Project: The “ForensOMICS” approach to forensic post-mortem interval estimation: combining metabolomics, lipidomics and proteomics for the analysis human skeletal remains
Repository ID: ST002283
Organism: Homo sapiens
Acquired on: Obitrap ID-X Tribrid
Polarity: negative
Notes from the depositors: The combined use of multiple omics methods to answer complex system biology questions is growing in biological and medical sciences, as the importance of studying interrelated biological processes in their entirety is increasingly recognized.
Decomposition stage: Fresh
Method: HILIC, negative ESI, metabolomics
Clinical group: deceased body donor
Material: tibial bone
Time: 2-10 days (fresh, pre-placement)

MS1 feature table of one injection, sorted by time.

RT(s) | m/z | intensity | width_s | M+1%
213 | 495.219 | 7.2e4 | 6 | 38
213 | 876.624 | 6.9e4 | 22 | -
213 | 830.604 | 5.2e4 | 6 | -
213 | 466.243 | 3.9e4 | 5 | -
214 | 381.226 | 1.7e5 | 5 | 30
214 | 655.351 | 8.4e4 | 5 | 46
214 | 865.636 | 8.0e4 | 27 | 59
214 | 571.434 | 5.6e4 | 6 | 47
215 | 721.523 | 1.8e5 | 12 | 46
215 | 855.616 | 9.7e4 | 8 | 66
215 | 615.424 | 8.2e4 | 6 | 42
215 | 859.626 | 2.0e5 | 11 | 60
215 | 818.551 | 1.5e5 | 8 | 43
215 | 641.460 | 8.4e4 | 23 | 45
215 | 748.542 | 7.6e4 | 28 | -
215 | 589.429 | 6.3e4 | 8 | -
215 | 639.445 | 5.3e4 | 13 | 41
215 | 861.567 | 4.0e4 | 19 | -
216 | 444.222 | 5.6e4 | 6 | -
216 | 776.573 | 9.7e4 | 20 | -
216 | 596.487 | 4.0e4 | 7 | -
217 | 913.579 | 1.3e5 | 6 | 59
217 | 878.641 | 4.0e4 | 28 | -
217 | 623.450 | 3.7e4 | 19 | 55
218 | 816.536 | 8.1e4 | 10 | -
218 | 658.451 | 4.6e4 | 28 | -
219 | 747.538 | 1.4e5 | 27 | -
219 | 719.507 | 4.8e4 | 13 | -
219 | 632.435 | 4.5e4 | 11 | 46
219 | 809.611 | 1.3e5 | 23 | 59
220 | 615.445 | 1.1e5 | 8 | 28
220 | 877.636 | 6.4e4 | 23 | -
220 | 774.558 | 4.5e4 | 9 | -
220 | 951.571 | 1.4e5 | 6 | 57
220 | 853.636 | 1.2e5 | 18 | -
220 | 978.590 | 8.1e4 | 6 | -
220 | 657.447 | 7.0e4 | 15 | -
220 | 916.599 | 6.3e4 | 7 | -
220 | 781.452 | 5.6e4 | 15 | -
220 | 860.561 | 3.8e4 | 11 | -
